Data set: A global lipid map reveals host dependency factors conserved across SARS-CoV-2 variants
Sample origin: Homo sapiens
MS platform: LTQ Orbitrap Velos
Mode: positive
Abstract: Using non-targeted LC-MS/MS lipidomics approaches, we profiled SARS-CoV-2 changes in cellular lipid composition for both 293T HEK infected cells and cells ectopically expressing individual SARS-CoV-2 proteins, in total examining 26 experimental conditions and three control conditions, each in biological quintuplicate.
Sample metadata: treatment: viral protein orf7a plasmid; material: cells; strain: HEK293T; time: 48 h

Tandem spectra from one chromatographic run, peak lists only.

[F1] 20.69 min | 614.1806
{"x": [91.0577, 149.0455, 151.0423, 167.0563, 221.0851, 222.0859, 223.0820, 239.0961, 240.0970, 241.0929, 283.0501, 285.0102, 286.0109, 287.0084, 288.0086, 289.0059, 299.0627, 300.0625, 301.0605, 302.0611, 355.0715, 356.0717, 357.0692, 358.0696, 359.0669, 404.9820, 417.0358, 422.9940], "I": [24, 26, 12, 19, 18, 11, 22, 21, 16, 27, 11, 18, 17, 48, 16, 15, 13, 12, 38, 11, 21, 27, 100, 50, 69, 13, 11, 12]}

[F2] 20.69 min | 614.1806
{"x": [221.0473, 222.0848, 223.1068, 269.0179, 281.0758, 283.0366, 284.0131, 355.0499, 356.0974, 357.0532, 358.0700, 359.0626, 373.1997, 374.2275, 375.1167, 417.1158, 581.2231, 597.2310], "I": [3, 2, 5, 2, 3, 8, 2, 19, 24, 100, 47, 63, 4, 4, 3, 2, 10, 3]}

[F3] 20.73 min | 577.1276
{"x": [135.1483, 137.0911, 149.1232, 151.1542, 165.1399, 169.0919, 221.1217, 239.1909, 247.2784, 265.2290, 267.3105, 281.2144, 295.2343, 298.9815, 307.1649, 341.3557, 353.9556, 355.1854, 372.0962, 387.3625, 415.0662, 475.4981, 489.0826, 503.4993, 518.5610, 545.6810, 559.5601, 560.5876], "I": [27, 10, 19, 15, 7, 8, 66, 18, 15, 100, 6, 31, 6, 6, 5, 10, 5, 92, 6, 6, 76, 12, 39, 9, 10, 6, 7, 7]}

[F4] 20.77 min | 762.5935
{"x": [184.0428, 185.0620, 186.0410, 378.3594, 385.2690, 744.5589], "I": [100, 24, 6, 14, 5, 3]}

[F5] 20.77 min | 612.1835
{"x": [91.0576, 149.0453, 151.0415, 167.0556, 221.0850, 222.0859, 223.0822, 239.0955, 240.0962, 241.0924, 281.0513, 283.0504, 285.0103, 286.0106, 287.0079, 299.0625, 300.0644, 301.0601, 346.9763, 355.0708, 356.0715, 357.0689, 402.9834, 417.0360, 418.9919, 420.0022, 420.9949, 491.0552], "I": [11, 17, 4, 11, 20, 6, 9, 22, 9, 11, 6, 5, 24, 11, 20, 21, 9, 20, 4, 60, 33, 100, 10, 14, 4, 4, 12, 4]}

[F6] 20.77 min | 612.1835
{"x": [221.1296, 223.2086, 267.1497, 281.1738, 282.1429, 283.1551, 355.1308, 356.1728, 357.1345, 371.1274, 373.1148, 417.1833, 579.1868], "I": [5, 4, 2, 5, 3, 3, 55, 40, 100, 2, 3, 2, 9]}

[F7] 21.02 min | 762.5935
{"x": [184.0541, 185.0705, 186.0682, 441.3250, 480.3879, 506.3396, 719.5504, 762.5959], "I": [100, 20, 6, 5, 4, 12, 4, 45]}

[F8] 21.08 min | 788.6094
{"x": [184.0334, 185.0352, 186.0470, 506.2659], "I": [100, 22, 6, 5]}

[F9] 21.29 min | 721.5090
{"x": [184.0294, 185.0930, 280.2713, 575.6140, 580.4115], "I": [100, 13, 4, 3, 13]}

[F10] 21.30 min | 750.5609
{"x": [146.9824, 164.0088, 184.0741, 185.0776, 186.0783], "I": [3, 2, 100, 25, 9]}

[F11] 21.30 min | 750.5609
{"x": [184.0601, 185.0723, 186.1007, 359.3419, 364.3635, 386.2931, 387.4356, 390.2743, 392.4163, 465.3847, 483.3817, 608.6131, 609.6564, 625.5682, 626.6008, 662.8766, 663.5616, 706.5989, 707.5099, 732.6370], "I": [100, 20, 5, 3, 3, 4, 4, 5, 6, 2, 4, 4, 2, 18, 23, 3, 12, 29, 13, 3]}

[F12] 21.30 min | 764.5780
{"x": [280.2927, 361.3331, 378.2625, 378.9335, 387.2849, 404.2754, 623.5640, 663.4897, 746.5920], "I": [4, 6, 100, 4, 58, 22, 4, 3, 21]}

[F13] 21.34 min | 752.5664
{"x": [184.0084, 363.3094, 364.2808, 389.3521, 390.3073, 611.5124, 665.5172, 693.6117, 709.5802, 734.5990], "I": [3, 31, 40, 26, 100, 39, 2, 4, 3, 20]}

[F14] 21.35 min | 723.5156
{"x": [96.9742, 96.9806, 106.8614, 106.8672, 120.9664, 133.0869, 146.9822, 164.0099, 170.9500, 177.1130, 184.0738, 185.0777, 186.0784, 187.0816, 221.8466, 250.2555, 324.0177, 348.1208, 404.3203, 407.6953, 487.8149, 506.3725, 577.5197, 599.5045, 603.5364, 608.3943, 625.5183, 680.4768], "I": [3, 4, 4, 3, 29, 9, 62, 4, 4, 6, 52, 25, 23, 5, 4, 4, 5, 4, 4, 5, 4, 4, 27, 36, 92, 8, 100, 13]}

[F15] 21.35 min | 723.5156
{"x": [184.1788, 185.1492, 186.0748, 577.6501, 582.7266, 599.5784, 603.7487, 608.3747, 625.5933, 626.2277, 664.4879, 665.0955, 680.5149, 706.5698, 723.5121], "I": [12, 4, 6, 4, 2, 70, 19, 6, 100, 3, 42, 3, 7, 13, 2]}

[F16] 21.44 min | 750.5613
{"x": [146.9828, 184.0741, 185.0776, 186.0786], "I": [2, 100, 25, 11]}

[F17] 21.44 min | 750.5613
{"x": [184.0006, 185.1000, 186.0437, 361.2000, 364.3904, 386.2853, 387.3235, 390.3114, 392.2704, 462.4383, 463.4939, 483.4671, 561.7558, 603.6276, 607.1591, 609.7437, 610.8780, 615.9581, 626.5372, 652.6927, 663.5223, 691.5456, 706.6494, 707.5009, 718.5106, 721.1733, 729.0070, 732.6418], "I": [100, 19, 4, 4, 10, 4, 17, 8, 11, 4, 3, 7, 3, 11, 4, 11, 4, 4, 20, 11, 19, 5, 14, 10, 4, 20, 9, 6]}

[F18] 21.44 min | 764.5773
{"x": [91.0550, 93.0705, 95.0862, 102.1281, 105.0707, 107.0867, 109.1020, 119.0866, 121.1024, 131.0871, 141.8844, 146.9820, 184.0741, 185.0776, 186.0795, 280.3015, 359.2629, 361.2765, 378.2786, 387.2901, 406.3084, 545.0817, 644.9957, 664.5748, 700.3728], "I": [3, 4, 4, 74, 2, 4, 2, 2, 4, 3, 2, 7, 100, 18, 8, 5, 5, 3, 7, 46, 2, 2, 2, 2, 2]}

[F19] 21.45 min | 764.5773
{"x": [183.9894, 185.1386, 359.4112, 361.2812, 378.3279, 387.3270, 404.3605, 406.3030, 427.4210, 583.6562, 604.5158, 622.6746, 623.5972, 639.6661, 640.6428, 663.7059, 721.8109, 735.2126, 740.6242, 743.4517, 746.6329, 755.9858], "I": [27, 8, 9, 9, 100, 47, 17, 45, 3, 2, 2, 2, 9, 4, 20, 2, 5, 3, 3, 4, 21, 2]}

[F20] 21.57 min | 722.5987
{"x": [184.0500, 184.0741, 185.0777, 186.0785], "I": [2, 100, 25, 10]}

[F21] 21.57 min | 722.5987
{"x": [184.0259, 185.0421, 186.0355], "I": [100, 27, 10]}

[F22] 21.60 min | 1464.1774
{"x": [719.1736, 720.5908, 721.6088, 734.6248, 735.6583, 744.0566, 744.6736, 745.6329, 758.6396, 759.6773, 806.7742, 903.8160, 904.8125, 927.7485, 928.7609, 1405.6871, 1406.3220], "I": [2, 100, 97, 14, 12, 7, 64, 64, 13, 10, 2, 3, 4, 9, 9, 2, 7]}

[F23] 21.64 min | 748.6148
{"x": [184.0212, 185.0161, 186.0137, 386.2314, 483.2240, 607.4865, 625.5826, 705.4785], "I": [100, 26, 8, 4, 3, 10, 4, 68]}

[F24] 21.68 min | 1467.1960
{"x": [719.8449, 720.7179, 721.7079, 722.7135, 734.8092, 735.7272, 746.6588, 747.6833, 748.3021, 760.6061, 761.6982, 903.7692, 904.7874, 929.6693, 930.8555, 1408.3197], "I": [8, 90, 84, 3, 11, 10, 100, 85, 2, 13, 14, 8, 8, 8, 10, 11]}

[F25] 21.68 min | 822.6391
{"x": [184.0489, 185.0945, 639.6052, 680.7634, 681.6840, 762.6558, 763.5870], "I": [71, 3, 22, 2, 4, 8, 100]}

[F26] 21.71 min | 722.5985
{"x": [184.0741, 184.0943, 185.0777, 186.0786], "I": [100, 2, 28, 11]}

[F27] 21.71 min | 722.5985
{"x": [184.0336, 185.0310, 186.0275, 705.6002], "I": [100, 36, 15, 5]}

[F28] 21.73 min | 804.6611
{"x": [100.0152, 120.9665, 143.8796, 146.9820, 164.0091, 184.0741, 185.0776, 186.0789, 187.0817, 215.0564, 284.0684, 385.2740, 386.2793, 387.2855, 403.3214, 415.3246, 448.6507, 464.3539, 488.7216, 598.8075, 625.4991, 641.5517, 663.5334, 697.5466, 741.0859, 745.5131, 761.5096, 776.1013], "I": [6, 16, 5, 10, 36, 100, 12, 12, 6, 5, 5, 6, 10, 8, 5, 12, 5, 10, 5, 5, 6, 24, 76, 5, 5, 9, 12, 5]}

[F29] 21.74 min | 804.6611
{"x": [184.0558, 185.9818, 385.3982, 387.4150, 390.3223, 415.3253, 418.4302, 419.4302, 464.4244, 465.4054, 490.4715, 523.3999, 605.1067, 605.7259, 619.6275, 655.5165, 662.1761, 663.6012, 664.5026, 681.5957, 745.6689, 746.6679, 760.6730, 761.5695, 762.5052, 769.7310, 786.5687, 787.6898], "I": [12, 7, 7, 4, 34, 12, 29, 29, 16, 6, 4, 6, 7, 19, 44, 7, 4, 77, 6, 8, 38, 38, 8, 100, 7, 4, 13, 4]}

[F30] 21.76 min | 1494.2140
{"x": [746.6472, 747.6404, 748.6412, 760.5916, 761.6507, 762.6801, 930.0183, 930.7673, 931.7415, 1434.1880, 1435.2798], "I": [60, 100, 49, 8, 16, 7, 4, 9, 5, 2, 7]}

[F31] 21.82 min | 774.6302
{"x": [184.0206, 185.0375, 186.0430, 633.6303, 731.5235], "I": [100, 17, 4, 3, 17]}

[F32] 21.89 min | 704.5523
{"x": [267.3295, 339.3389, 340.3477, 341.3400, 364.2888, 365.3072, 366.2901, 390.3849, 391.3178, 392.3591, 393.3275, 563.5797, 686.5836], "I": [2, 21, 37, 23, 75, 100, 62, 4, 8, 8, 3, 3, 47]}

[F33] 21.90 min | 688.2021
{"x": [91.0577, 149.0455, 151.0422, 167.0561, 221.0850, 223.0820, 225.0452, 226.0438, 227.0409, 239.0962, 241.0932, 285.0106, 287.0081, 301.0606, 343.0164, 344.0178, 355.0703, 356.0723, 357.0692, 358.0699, 359.0320, 359.0705, 360.0305, 361.0279, 362.0280, 363.0262, 431.0885, 433.0875], "I": [25, 28, 13, 21, 20, 17, 27, 14, 24, 21, 21, 13, 21, 19, 23, 13, 15, 15, 42, 17, 32, 20, 33, 100, 41, 43, 17, 13]}

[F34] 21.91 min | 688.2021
{"x": [209.1592, 221.2057, 223.1451, 341.1861, 342.2021, 343.1075, 344.1551, 345.0946, 355.1273, 356.1714, 357.1483, 358.2330, 359.1301, 428.5040, 429.1933, 430.1970, 431.1515, 432.1839, 433.1616, 447.1791, 448.2554, 449.3489], "I": [2, 3, 3, 4, 6, 23, 10, 10, 6, 7, 20, 8, 9, 2, 14, 28, 100, 57, 80, 3, 2, 3]}

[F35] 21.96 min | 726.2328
{"x": [95.0860, 97.0653, 109.1015, 120.9667, 121.1016, 135.1173, 145.9984, 164.0091, 165.0135, 279.2699, 280.2729, 386.2442, 387.2476, 441.2387, 442.2431, 459.2495, 460.2547, 561.5258, 562.5298, 563.5345, 584.5120, 585.5173, 602.5256, 681.4844, 682.4894, 683.4935], "I": [3, 3, 3, 27, 3, 2, 8, 74, 4, 9, 8, 8, 8, 7, 8, 2, 3, 3, 23, 5, 17, 2, 3, 6, 100, 20]}

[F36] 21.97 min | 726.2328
{"x": [164.0440, 386.2908, 387.2731, 562.5931, 584.6127, 602.6157, 681.6967, 682.5871, 683.5674], "I": [4, 6, 6, 3, 3, 4, 13, 100, 31]}

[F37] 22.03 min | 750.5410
{"x": [164.0160, 412.3316, 441.3329, 459.2908, 587.5764, 609.6013, 627.6667, 707.5316, 708.1359], "I": [4, 15, 3, 5, 5, 9, 6, 100, 100]}

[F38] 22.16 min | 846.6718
{"x": [184.0294, 478.4036, 578.5717, 661.7139, 684.7448, 705.6795, 785.6443, 786.7031, 787.8682, 788.7137], "I": [35, 2, 6, 47, 4, 2, 2, 8, 7, 100]}

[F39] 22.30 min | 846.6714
{"x": [661.6443, 705.6265, 786.7409, 788.5922], "I": [100, 99, 3, 78]}

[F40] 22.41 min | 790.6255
{"x": [125.0004, 184.0743, 185.0778, 186.0786], "I": [2, 100, 20, 6]}

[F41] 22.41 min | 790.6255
{"x": [184.0542, 185.0462, 186.0283, 441.2905, 506.3182, 508.3530, 534.4711, 746.5389, 747.5262], "I": [100, 22, 4, 3, 7, 2, 2, 4, 6]}

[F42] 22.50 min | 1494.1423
{"x": [605.5901, 606.7604, 706.6208, 746.2805, 747.2450, 748.5138, 760.7124], "I": [100, 100, 24, 16, 19, 19, 5]}

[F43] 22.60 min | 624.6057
{"x": [150.1321, 255.2404, 265.1126, 268.0954, 278.3081, 282.3164, 283.1953, 310.3792, 339.4113, 360.2568, 368.0789, 442.3421, 470.2814, 485.3815, 533.6899, 537.6708, 547.3305, 548.4781, 549.1399, 563.7960, 564.7330, 566.4665, 567.5908, 578.4997, 588.8080, 605.5828, 606.5359, 608.6545], "I": [4, 6, 7, 18, 6, 15, 39, 5, 25, 8, 12, 9, 5, 5, 9, 9, 6, 58, 6, 9, 10, 100, 18, 6, 6, 33, 13, 9]}

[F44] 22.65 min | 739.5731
{"x": [163.9707, 236.2086, 264.2857, 265.2848, 400.3040, 414.2801, 558.5665, 559.6226, 560.7021, 561.6844, 576.6273, 577.5798, 597.6478, 615.5992, 695.5279, 696.5461], "I": [4, 6, 40, 10, 9, 4, 48, 30, 6, 5, 15, 13, 4, 4, 100, 72]}

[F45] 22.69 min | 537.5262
{"x": [113.1032, 125.1688, 137.0946, 141.0600, 151.1135, 155.1688, 169.1974, 225.1515, 239.2954, 263.2227, 279.7579, 281.2581, 282.3075, 504.2289, 519.7517], "I": [8, 4, 9, 22, 3, 21, 9, 32, 13, 26, 3, 100, 10, 2, 15]}

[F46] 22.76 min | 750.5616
{"x": [120.9664, 146.9830, 164.0090, 184.0740, 185.0778, 186.0787, 307.3015, 587.5452, 609.5256, 626.5878, 707.5002, 750.5522], "I": [7, 2, 11, 100, 28, 11, 3, 3, 4, 2, 10, 4]}

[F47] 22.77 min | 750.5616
{"x": [184.0191, 185.0097, 186.0702, 364.3897, 387.2914, 392.3525, 412.3893, 414.3154, 603.6503, 609.6426, 625.6064, 626.7103, 627.6226, 652.7110, 663.4540, 692.5513, 707.4948, 731.7929, 732.5720], "I": [93, 17, 8, 7, 2, 4, 4, 4, 6, 12, 13, 18, 5, 2, 5, 2, 100, 3, 5]}

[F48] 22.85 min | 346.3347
{"x": [81.0105, 82.0507, 83.0618, 93.1231, 95.1314, 97.0531, 100.1396, 107.0406, 109.1220, 111.0719, 121.0828, 122.0578, 123.1081, 135.0655, 136.1407, 137.1756, 149.0747, 150.1721, 153.0529, 158.1866, 163.0966, 169.1995, 172.1537, 253.2673, 254.2783, 271.3142, 272.2737, 328.3799], "I": [10, 5, 5, 6, 8, 10, 4, 5, 5, 6, 20, 4, 4, 22, 5, 4, 12, 5, 5, 6, 5, 4, 8, 7, 50, 16, 100, 5]}

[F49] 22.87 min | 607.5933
{"x": [95.0865, 100.0258, 110.0842, 115.0063, 125.1258, 186.7946, 189.2349, 244.0437, 299.1652, 327.8031, 394.2142, 434.7612, 439.2043, 495.2677, 551.3314], "I": [4, 4, 3, 3, 4, 4, 4, 4, 4, 4, 4, 4, 15, 100, 69]}

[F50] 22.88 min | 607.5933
{"x": [299.2956, 300.2614, 301.3127, 341.3726, 346.3939, 347.3770, 348.4326, 495.3825, 549.4350, 551.3345, 570.6653, 571.6400, 572.6273, 589.5847, 590.5812], "I": [22, 33, 14, 2, 15, 27, 24, 15, 2, 100, 6, 6, 74, 13, 56]}

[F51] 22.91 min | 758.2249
{"x": [91.0578, 149.0456, 167.0563, 184.0743, 221.0855, 223.0648, 225.0440, 239.0962, 281.0524, 285.0110, 295.1046, 299.0632, 326.9663, 341.0193, 344.9781, 355.0717, 359.0301, 400.9864, 415.0387, 418.9972, 429.0907, 475.0055, 503.1101], "I": [10, 44, 26, 4, 26, 4, 29, 28, 32, 12, 3, 100, 2, 22, 16, 38, 75, 3, 47, 2, 16, 6, 4]}
